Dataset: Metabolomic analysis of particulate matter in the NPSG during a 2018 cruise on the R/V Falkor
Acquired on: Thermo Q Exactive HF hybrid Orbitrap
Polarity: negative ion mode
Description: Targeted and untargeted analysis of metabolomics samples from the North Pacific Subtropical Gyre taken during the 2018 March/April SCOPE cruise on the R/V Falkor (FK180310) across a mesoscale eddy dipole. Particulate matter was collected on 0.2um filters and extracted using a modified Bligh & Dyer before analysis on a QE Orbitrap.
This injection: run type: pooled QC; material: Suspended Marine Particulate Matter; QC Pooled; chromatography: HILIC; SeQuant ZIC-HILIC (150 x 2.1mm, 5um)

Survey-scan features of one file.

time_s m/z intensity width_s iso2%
253 122.967 2.9e6 56 -
253 107.035 1.7e6 4 -
253 109.040 1.3e6 4 -
263 100.984 2.1e6 5 -
265 61.995 9.1e6 492 -
266 60.983 1.2e6 6 -
270 132.056 7.2e5 9 -
271 100.984 2.0e6 35 -
272 60.983 1.2e6 11 -
275 83.024 1.9e6 8 -
275 61.001 1.2e6 80 -
279 61.987 1.1e7 21 -
282 255.233 1.4e6 419 -
282 146.965 7.9e5 12 -
286 106.040 6.0e6 6 -
286 126.904 3.2e6 6 -
286 107.035 1.4e6 6 -
286 109.040 1.1e6 6 -
286 132.056 1.0e6 4 -
286 91.029 8.8e5 6 -
288 61.001 8.6e5 14 -
292 83.024 2.4e6 4 -
292 109.040 1.7e6 4 -
293 89.023 1.3e6 11 -
295 94.979 6.9e6 482 -
296 60.983 1.1e6 15 -
303 89.023 1.3e6 18 -
311 156.012 1.9e6 34 -
312 122.966 2.3e6 7 -
312 60.008 1.4e6 57 -
320 122.967 2.4e6 25 -
325 60.983 1.0e6 9 -
326 76.969 9.5e5 471 -
330 61.017 8.1e5 9 -
331 60.983 1.0e6 11 -
338 60.982 7.8e5 7 -
343 277.130 8.2e5 231 -
344 106.040 4.7e6 9 -
344 83.024 2.0e6 7 -
344 109.040 1.1e6 9 -
344 107.035 1.0e6 8 -
344 91.029 7.5e5 9 -
348 60.983 9.9e5 18 -
349 259.119 7.2e5 123 -
350 128.034 7.2e5 38 -
363 60.983 9.5e5 6 -
364 106.040 4.3e6 4 -
373 124.990 1.0e6 24 -
377 61.001 8.5e5 5 -
378 60.983 9.5e5 16 -
379 106.040 4.4e6 10 -
379 107.035 1.4e6 8 -
379 132.056 1.0e6 9 -
382 60.983 8.1e5 4 -
393 106.040 4.4e6 6 -
393 107.035 1.5e6 5 -
396 60.983 1.1e6 5 -
400 150.041 2.2e6 15 -
400 61.001 1.0e6 15 -
400 153.039 8.0e5 14 -
409 248.973 4.8e7 373 -
409 162.959 6.5e6 4 -
409 228.932 5.6e6 4 -
409 180.957 2.8e6 4 12
409 188.939 2.7e6 4 -
409 294.904 2.5e6 4 -
409 246.930 2.3e6 4 -
409 334.897 1.9e6 4 -
409 140.965 1.3e6 108 -
409 400.868 1.3e6 6 -
409 337.906 1.2e6 227 -
409 312.902 1.2e6 4 -
419 205.071 7.7e5 103 -
422 91.029 7.5e5 17 -
423 106.040 5.7e6 5 -
423 107.035 1.5e6 5 -
423 132.056 1.1e6 5 -
423 109.040 1.1e6 16 -
423 145.050 7.4e5 10 -
425 60.983 1.0e6 10 -
430 60.983 1.2e6 30 -
432 106.040 2.9e6 5 -
435 106.040 2.8e6 4 -
446 61.996 8.6e5 488 -
447 61.001 7.9e5 4 -
449 60.967 9.0e5 9 -
450 80.916 7.2e7 36 -
450 78.918 6.0e7 37 -
450 142.916 6.5e6 39 -
451 106.040 8.2e6 4 -
451 83.024 2.1e6 5 -
451 107.035 1.9e6 4 -
451 109.040 1.7e6 5 -
451 91.029 1.1e6 5 -
451 132.056 1.0e6 5 -
451 145.051 9.6e5 4 -
454 140.918 6.3e6 39 -
454 182.824 3.6e6 55 -
454 303.681 1.4e6 39 -
454 305.679 7.6e5 39 -
